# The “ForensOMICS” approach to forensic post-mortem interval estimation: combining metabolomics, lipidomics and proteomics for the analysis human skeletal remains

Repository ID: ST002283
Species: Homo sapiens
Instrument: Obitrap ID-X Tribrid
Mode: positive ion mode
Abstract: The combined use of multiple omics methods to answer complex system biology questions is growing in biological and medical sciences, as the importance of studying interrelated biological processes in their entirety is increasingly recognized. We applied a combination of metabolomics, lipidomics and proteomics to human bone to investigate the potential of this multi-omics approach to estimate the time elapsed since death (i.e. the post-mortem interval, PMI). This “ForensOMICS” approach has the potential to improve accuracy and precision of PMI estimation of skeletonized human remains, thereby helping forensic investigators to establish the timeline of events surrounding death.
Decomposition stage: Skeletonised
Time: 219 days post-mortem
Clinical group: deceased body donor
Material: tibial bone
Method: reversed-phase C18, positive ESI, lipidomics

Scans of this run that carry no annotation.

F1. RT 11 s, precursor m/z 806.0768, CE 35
peaks = [(89.0594,100),(133.0854,100),(368.8211,72),(266.8582,67),(270.2124,65),(249.8679,62)]

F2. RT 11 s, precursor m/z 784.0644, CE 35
peaks = [(89.0594,100),(473.7134,76),(355.7310,72),(498.3820,71),(234.9512,69),(362.3053,69),(222.8701,68),(474.3242,67),(373.7846,65),(215.0596,64),(143.0625,63),(133.0855,58),(166.9853,56),(118.8347,38)]

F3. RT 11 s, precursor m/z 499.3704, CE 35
peaks = [(89.0594,100),(164.9202,94),(133.0857,83),(226.9514,61),(105.0698,61),(210.2065,60),(437.5008,55),(177.1116,54),(73.0039,52),(190.7898,52),(233.9315,49),(181.1396,47),(84.9454,47)]

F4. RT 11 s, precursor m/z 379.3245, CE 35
peaks = [(236.8775,100),(278.9240,42),(337.9735,42),(208.8823,33),(164.9199,31),(201.8642,29),(254.8878,27),(169.9785,26),(146.9278,25),(198.1542,24),(81.9036,22)]

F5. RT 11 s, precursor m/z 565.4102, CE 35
peaks = [(89.0594,100),(476.2342,75),(133.0858,73),(279.3080,65),(539.5225,62),(451.1574,59),(371.3761,57),(97.9622,56),(204.9475,55)]

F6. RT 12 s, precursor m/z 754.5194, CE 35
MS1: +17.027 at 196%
peaks = [(89.0594,100),(457.4276,98),(568.1440,97),(133.0853,96),(507.6190,96),(398.2852,88),(456.1161,87),(243.9582,83),(364.9631,82),(312.6961,81),(364.3310,77),(178.9571,74),(133.9781,73),(95.0152,49)]

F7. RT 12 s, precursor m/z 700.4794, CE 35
peaks = [(133.0867,100),(89.0600,99),(359.6996,44),(491.2997,41),(390.9829,39),(371.6785,39),(430.9857,38),(214.8748,34),(101.9447,34)]

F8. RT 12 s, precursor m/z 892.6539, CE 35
peaks = [(792.2786,100),(750.5329,95),(359.9958,92),(390.1537,92),(470.3188,91),(173.1068,75),(128.0204,70),(144.0602,69),(145.0576,65),(159.1926,65)]

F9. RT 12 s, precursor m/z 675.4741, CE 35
peaks = [(133.0856,100),(89.0593,82),(388.2253,69),(139.9158,64),(115.0413,64),(658.2170,63),(643.7991,62),(390.0392,61),(417.8948,61),(348.1373,56)]

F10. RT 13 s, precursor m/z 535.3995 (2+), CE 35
peaks = [(133.0855,100),(173.4580,95),(147.3578,57),(147.3676,26),(173.4672,24),(221.1378,23),(147.3479,19),(279.4667,18),(147.3391,16),(243.1514,16),(177.1367,15),(197.4663,15),(147.3866,15),(276.4760,15)]

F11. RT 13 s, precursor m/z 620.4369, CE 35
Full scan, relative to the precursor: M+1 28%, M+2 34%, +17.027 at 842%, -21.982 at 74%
peaks = [(620.4400,100),(133.0857,31),(89.0594,30),(277.2155,27),(603.4091,18),(121.0643,14),(321.2421,12),(364.7563,12),(491.2839,12),(534.2505,11),(363.2743,11),(386.8099,11),(580.4334,11),(164.1931,10)]

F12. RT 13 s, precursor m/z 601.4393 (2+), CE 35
peaks = [(173.4570,100),(133.0854,52),(173.4671,45),(177.1114,19),(573.6961,18),(331.6298,14),(241.1697,14),(169.5769,13),(277.0070,13),(191.4755,13),(296.0967,12),(164.9201,12),(231.3658,12),(155.9268,12)]
